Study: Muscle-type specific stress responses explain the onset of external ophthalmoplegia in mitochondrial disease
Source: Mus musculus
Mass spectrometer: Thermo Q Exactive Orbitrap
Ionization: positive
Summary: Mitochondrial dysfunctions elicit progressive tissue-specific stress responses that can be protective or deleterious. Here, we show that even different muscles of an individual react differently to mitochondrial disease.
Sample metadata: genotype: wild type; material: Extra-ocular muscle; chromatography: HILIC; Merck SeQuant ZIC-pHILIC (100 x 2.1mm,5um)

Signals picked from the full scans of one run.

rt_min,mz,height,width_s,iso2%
7.25,490.198,3.7e5,19,-
7.25,134.109,3.5e5,16,-
7.25,646.287,2.5e5,9,-
7.25,146.980,2.4e5,15,-
7.25,172.060,2.1e5,14,-
7.25,183.102,1.9e5,13,-
7.27,58.065,2.5e6,13,-
7.27,174.112,3.6e5,20,-
7.27,213.123,3.2e5,21,-
7.27,89.071,1.9e5,12,-
7.29,204.105,1.1e6,8,-
7.29,120.102,7.7e5,21,-
7.29,144.982,6.4e5,20,-
7.31,59.073,1.5e6,9,-
7.31,204.147,7.2e5,5,-
7.33,204.063,3.0e5,15,-
7.33,162.112,2.8e5,8,-
7.33,73.016,1.9e5,10,-
7.35,58.064,7.1e5,12,-
7.35,217.107,3.0e5,15,-
7.37,319.115,4.0e5,19,-
7.37,90.091,2.1e5,19,-
7.39,59.073,2.1e6,5,-
7.39,100.112,8.9e5,22,-
7.39,203.815,6.2e5,23,-
7.39,251.185,4.2e5,24,-
7.39,86.032,3.4e5,19,-
7.41,204.202,2.4e6,6,-
7.41,216.098,6.2e5,14,-
7.41,193.143,4.5e5,26,-
7.41,60.080,3.3e5,23,-
7.43,60.081,8.4e5,22,-
7.43,203.891,5.4e5,24,-
7.43,263.111,5.0e5,8,-
7.43,151.096,4.1e5,35,-
7.43,59.069,2.5e5,10,-
7.45,145.049,1.4e6,20,-
7.45,102.091,1.3e6,26,-
7.45,285.083,5.1e5,16,-
7.47,156.138,1.8e6,29,-
7.47,204.355,4.9e5,21,-
7.47,59.072,4.6e5,23,-
7.49,207.130,1.2e6,23,-
7.49,128.070,6.4e5,15,-
7.50,204.046,2.1e6,10,-
7.50,204.086,5.7e5,7,-
7.50,85.026,3.9e5,21,-
7.50,86.060,3.6e5,14,-
7.54,118.081,2.2e6,12,-
7.54,244.152,1.1e6,12,-
7.54,174.149,5.7e5,26,-
7.56,184.064,6.5e5,20,-
7.58,321.202,2.0e6,17,-
7.58,204.154,9.9e5,21,-
7.58,118.068,3.4e5,10,-
7.60,395.153,2.0e6,17,-
7.60,204.064,4.1e5,17,-
7.62,137.040,1.2e6,8,-
7.64,144.138,1.6e6,24,-
7.64,118.052,1.1e6,12,-
7.64,120.093,1.1e6,17,-
7.64,380.131,4.7e5,14,-
7.64,193.155,2.9e5,9,-
7.66,118.099,1.3e6,9,-
7.66,118.078,8.6e5,15,-
7.68,119.093,8.8e5,15,-
7.68,398.166,5.3e5,22,-
7.70,322.205,3.0e5,15,-
7.72,137.062,3.8e5,21,-
7.72,139.046,3.1e5,6,-
7.72,432.172,2.9e5,9,-
7.72,55.029,2.2e5,8,-
7.74,386.167,1.3e6,15,-
7.74,205.121,1.0e6,12,-
7.76,539.174,1.6e6,17,-
7.76,118.051,9.8e5,7,-
7.76,202.119,9.8e5,21,-
7.76,291.070,8.0e5,52,-
7.76,118.075,6.8e5,10,-
7.76,137.088,5.3e5,17,-
7.76,59.684,4.9e5,16,-
7.78,271.093,1.6e6,23,-
7.78,118.073,8.3e5,17,-
7.78,118.096,8.3e5,19,-
7.78,118.100,8.2e5,17,-
7.78,102.055,3.4e5,20,-
7.78,219.142,3.0e5,20,-
7.79,269.073,1.0e6,22,-
7.79,242.158,4.2e5,56,-
7.79,228.196,3.7e5,24,-
7.79,59.796,2.9e5,14,-
7.81,59.684,1.2e6,17,-
7.81,150.112,5.2e5,107,-
7.81,540.176,3.6e5,9,-
7.81,59.069,2.5e5,20,-
7.83,270.085,1.5e6,24,-
7.83,72.081,7.2e5,22,-
7.83,203.048,5.1e5,17,-
7.83,328.144,4.3e5,12,-
7.83,165.076,4.0e5,17,-
7.83,57.034,2.0e5,10,-
7.85,118.092,1.7e6,8,-
7.85,332.164,1.0e6,30,-
7.85,56.050,5.4e5,22,-
7.85,178.072,4.6e5,28,-
7.85,480.175,4.3e5,28,-
7.85,90.091,2.6e5,15,-
7.85,166.107,2.6e5,23,-
7.85,205.143,2.4e5,24,-
7.85,100.112,2.4e5,19,-
7.87,218.139,2.3e6,21,-
7.87,407.130,1.2e6,14,-
7.87,118.094,7.2e5,15,-
7.87,137.055,5.9e5,6,-
7.87,148.043,4.1e5,19,-
7.87,151.057,3.5e5,8,-
7.87,212.100,3.2e5,6,-
7.87,160.097,3.1e5,22,-
7.87,67.271,2.7e5,21,-
7.89,182.102,1.5e6,19,-
7.89,119.035,9.0e5,17,-
7.89,314.146,6.7e5,23,-
7.89,137.003,5.8e5,26,-
7.89,146.118,4.1e5,19,-
7.89,151.058,3.7e5,15,-
7.89,166.053,3.3e5,12,-
7.89,251.185,3.0e5,34,-
7.91,151.096,4.7e5,100,-
7.91,167.107,2.2e5,20,-
7.93,327.141,1.9e6,21,-
7.93,150.052,4.7e5,10,-
7.93,95.060,1.9e5,30,-
7.95,137.041,2.0e6,8,-
7.95,140.047,1.0e6,14,-
7.95,163.133,6.4e5,111,-
7.95,61.011,4.9e5,12,-
7.95,87.026,2.0e5,8,-
7.97,121.040,1.8e6,17,-
7.97,372.151,1.6e6,49,-
7.97,223.129,4.8e5,19,-
7.97,174.112,1.7e5,5,-
7.99,327.008,5.7e5,65,-
7.99,248.132,2.6e5,12,-
7.99,559.150,2.6e5,27,-
7.99,359.103,2.5e5,27,-
7.99,83.049,2.0e5,10,-
7.99,102.066,1.9e5,19,-
8.01,138.055,1.0e6,5,-
8.01,469.133,7.5e5,15,-
8.01,339.095,4.1e5,12,-
8.01,149.117,3.3e5,59,-
8.01,93.045,3.0e5,8,-
8.01,119.070,2.5e5,16,-
8.01,310.176,2.4e5,24,-
8.03,350.103,8.2e5,12,-
8.03,232.118,5.1e5,15,-
8.03,146.081,3.9e5,28,-
8.03,73.016,2.0e5,23,-
8.05,139.056,7.6e5,7,-
8.05,332.147,5.2e5,12,-
8.05,138.066,3.4e5,16,-
8.05,192.159,3.3e5,15,-
8.05,401.097,2.1e5,10,-
8.05,158.118,1.8e5,10,-
8.07,138.043,2.1e6,16,-
8.07,59.073,9.4e5,13,-
8.07,249.147,3.4e5,9,-
8.07,218.079,3.2e5,19,-
8.07,228.098,3.2e5,19,-
8.07,149.023,1.6e5,47,-
8.07,714.467,1.5e5,8,-
8.08,248.136,7.4e5,17,-
8.08,60.064,6.6e5,16,-
8.08,304.300,3.6e5,24,-
8.08,304.115,2.5e5,12,-
8.08,223.034,1.8e5,19,-
8.08,139.093,1.7e5,15,-
8.08,134.081,1.2e5,8,-
8.10,329.005,4.8e5,57,-
8.10,373.154,3.7e5,22,-
8.10,116.071,3.0e5,13,-
8.10,270.145,2.0e5,6,-
8.10,62.036,1.4e5,16,-
8.12,139.058,8.8e5,8,-
8.12,137.042,8.4e5,15,-
8.12,212.104,8.2e5,17,-
8.12,133.072,6.5e5,12,-
8.12,118.053,2.1e5,13,-
8.12,143.107,1.8e5,16,-
8.12,221.092,1.8e5,12,-
8.12,196.170,1.7e5,9,-
8.12,137.004,1.6e5,16,-
8.12,313.176,1.6e5,23,-
8.14,268.104,1.0e6,17,-
8.14,100.076,6.3e5,104,-
8.14,182.048,2.8e5,16,-
8.14,101.060,2.5e5,22,-
8.14,128.070,1.9e5,26,-
8.14,371.315,1.6e5,63,-
8.14,212.149,1.1e5,7,-
8.16,81.045,6.0e5,101,-
8.16,338.341,2.2e5,51,-
8.16,56.013,1.4e5,50,-
8.16,169.086,1.2e5,6,-
8.18,308.047,2.3e5,33,-
8.18,158.081,1.6e5,41,-
8.18,170.117,1.6e5,17,-
8.18,189.068,1.3e5,10,-
8.20,194.048,5.5e5,20,-
8.20,212.118,2.0e5,46,-
8.20,147.063,1.5e5,17,-
8.20,201.112,1.1e5,8,-
8.22,227.114,2.7e5,13,-
8.22,139.018,2.6e5,23,-
8.24,199.063,3.4e5,16,-
8.24,114.091,2.8e5,50,-
8.24,56.050,2.8e5,13,-
8.24,390.133,1.5e5,16,-
8.26,430.157,1.7e6,16,-
8.26,146.060,1.7e6,16,-
8.26,307.044,1.3e6,43,-
8.26,159.092,9.4e5,13,-
8.26,175.071,6.9e5,17,-
8.26,261.144,5.7e5,23,-
8.26,132.081,5.0e5,16,-
8.26,409.187,4.7e5,13,-
8.26,257.124,2.3e5,17,-
8.26,172.133,2.0e5,16,-
8.26,186.222,1.4e5,17,-
8.26,102.128,1.3e5,16,-
8.26,120.065,1.2e5,12,-
8.26,210.124,1.2e5,14,-
8.26,61.041,1.2e5,12,-
8.26,117.057,1.1e5,16,-
8.28,239.139,1.8e6,70,-
8.28,144.081,1.6e6,15,-
8.28,170.060,1.1e6,16,-
8.28,213.123,9.8e5,42,-
8.28,158.045,3.9e5,12,-
8.28,118.065,3.8e5,14,-
8.28,119.083,2.9e5,6,-
8.28,284.134,2.8e5,19,-
8.28,160.076,2.7e5,13,-
8.28,198.185,2.5e5,54,-
8.28,130.065,2.5e5,13,-
8.28,142.065,2.0e5,16,-
8.28,93.057,1.9e5,8,-
8.28,192.050,1.9e5,20,-
8.28,172.097,1.4e5,35,-
8.28,199.096,1.4e5,13,-
8.30,295.129,6.8e5,14,-
8.30,416.185,6.6e5,12,-
8.30,405.142,3.6e5,19,-
8.30,138.066,3.0e5,72,-
8.30,138.013,2.2e5,8,-
8.30,202.107,1.6e5,58,-
8.30,244.118,1.5e5,13,-
8.30,133.076,1.5e5,8,-
8.30,203.139,1.4e5,15,-
8.32,58.065,6.9e5,18,-
8.32,143.073,2.7e5,17,-
8.32,206.094,2.2e5,16,-
8.32,138.097,2.0e5,12,-
8.32,138.011,1.7e5,14,-
8.32,196.108,1.3e5,12,-
8.32,170.081,1.3e5,9,-
8.32,288.253,1.2e5,33,-
8.34,174.112,2.5e5,14,-
8.34,191.111,2.4e5,54,-
8.34,240.142,2.3e5,51,-
8.34,309.042,1.7e5,23,-
8.36,69.045,1.8e6,5,-
8.36,153.041,1.2e6,15,-
8.36,137.081,1.1e6,5,-
8.36,192.159,9.6e5,5,-
8.36,166.086,8.9e5,10,-
8.36,138.061,7.8e5,14,-
8.36,136.062,6.3e5,5,-
8.36,138.059,5.2e5,13,-
8.36,132.077,2.7e5,5,-
8.36,246.206,2.5e5,12,-
8.36,119.070,2.0e5,10,-
8.36,256.165,2.0e5,24,-
8.36,232.154,2.0e5,8,-
8.36,172.037,1.9e5,13,-
8.36,76.076,1.8e5,8,-
8.36,302.196,1.6e5,10,-
8.36,154.107,1.6e5,8,-
8.36,388.341,1.5e5,12,-
8.36,248.162,1.3e5,8,-
8.36,158.118,1.2e5,36,-
8.36,400.244,1.1e5,15,-
8.36,286.114,1.0e5,21,-
8.38,155.010,8.8e5,15,-
8.39,173.092,1.4e6,19,-
8.39,205.118,4.9e5,15,-
8.39,193.134,2.0e5,55,-
8.39,229.166,1.6e5,23,-
8.39,428.202,1.4e5,13,-
8.39,292.073,1.1e5,13,-
8.39,198.112,1.1e5,23,-
8.41,224.113,2.5e6,19,-
8.41,127.050,1.1e6,16,-
8.41,177.087,4.8e5,26,-
8.41,631.121,1.6e5,12,-
8.41,206.139,1.5e5,18,-
8.41,200.103,1.3e5,9,-
8.41,246.134,1.1e5,51,-
8.43,112.050,1.8e6,5,-
8.43,86.060,5.3e5,65,-
8.43,218.114,5.1e5,26,-
8.43,236.149,2.4e5,14,-
8.43,130.061,1.8e5,16,-
8.43,70.065,1.7e5,36,-
8.43,148.060,1.5e5,37,-
8.45,292.175,3.9e5,16,-
8.45,198.043,2.6e5,19,-
8.45,332.134,1.5e5,11,-
8.45,252.180,1.2e5,27,-
8.47,512.173,1.5e6,13,4
8.47,220.118,4.9e5,21,-
8.47,315.158,4.2e5,32,-
8.47,136.062,3.5e5,47,-
8.47,251.139,1.1e5,13,-
8.49,236.164,5.6e5,22,-
8.49,245.161,2.4e5,15,-
8.49,176.071,2.0e5,16,-
8.49,237.087,1.9e5,12,-
8.49,171.102,1.3e5,16,-
8.51,455.180,8.5e5,20,-
8.51,193.097,4.3e5,15,-
8.51,229.143,1.4e5,22,-
8.51,448.182,1.3e5,8,-
8.53,180.159,1.3e5,13,-
8.55,178.107,2.6e5,21,-
8.57,72.081,1.1e6,7,-
8.57,225.131,6.3e5,79,-
8.57,146.980,4.5e5,66,-
8.57,302.146,3.1e5,18,-
8.57,245.090,1.7e5,19,-
8.57,456.183,1.6e5,16,-
8.59,188.128,6.0e5,16,-
8.59,217.155,1.9e5,18,-
8.59,348.170,1.1e5,16,-
8.61,244.082,1.7e5,8,-
8.61,487.192,1.4e5,16,-
8.63,129.102,1.5e6,15,-
8.63,266.075,6.3e5,19,-
8.65,105.074,1.1e6,19,-
8.65,60.058,4.3e5,27,-
8.65,325.160,1.1e5,41,-
8.67,118.081,3.5e5,22,-
8.67,113.035,1.7e5,16,-
8.67,175.152,1.3e5,20,-
8.69,134.081,2.6e5,20,-
8.69,74.024,1.9e5,18,-
8.71,104.074,1.8e5,12,-
8.71,141.113,1.6e5,32,-
8.71,168.066,1.3e5,44,-
8.73,148.097,2.4e6,25,-
8.73,204.087,2.1e6,12,-
8.73,174.149,1.3e6,22,-
8.73,222.097,1.3e6,11,-
8.73,194.118,9.8e5,25,-
8.73,164.074,8.7e5,14,-
8.73,282.049,8.2e5,18,-
8.73,204.134,7.6e5,15,-
8.73,186.076,7.5e5,5,-
8.73,250.051,6.6e5,46,-
8.73,139.018,6.6e5,23,-
8.73,147.047,6.4e5,15,-
8.73,244.129,6.2e5,21,-
8.73,265.138,5.0e5,12,-
8.73,234.077,4.9e5,42,-
8.73,367.143,3.9e5,11,-
8.73,203.139,3.8e5,9,-
8.73,147.076,3.8e5,23,-
8.73,222.113,3.6e5,93,-
8.73,339.176,3.5e5,14,-
8.73,207.098,3.3e5,16,-
8.73,188.092,3.1e5,16,-
8.73,189.123,3.0e5,11,-
8.73,244.080,3.0e5,18,-
8.73,184.170,2.6e5,28,-
8.73,234.133,2.6e5,48,-
8.73,139.073,2.4e5,15,-
8.73,144.066,2.2e5,11,-
8.73,258.108,2.2e5,14,-
8.73,260.053,2.1e5,9,-
8.73,231.159,2.0e5,49,-
8.73,186.112,1.5e5,43,-
8.73,142.086,1.5e5,58,-
8.73,169.086,1.3e5,4,-
8.73,189.087,1.3e5,18,-
8.73,176.092,1.3e5,6,-
8.73,210.170,1.2e5,51,-
8.73,126.055,1.2e5,16,-
8.73,230.114,1.1e5,6,-
8.73,105.068,1.1e5,20,-
8.73,228.123,1.1e5,19,-
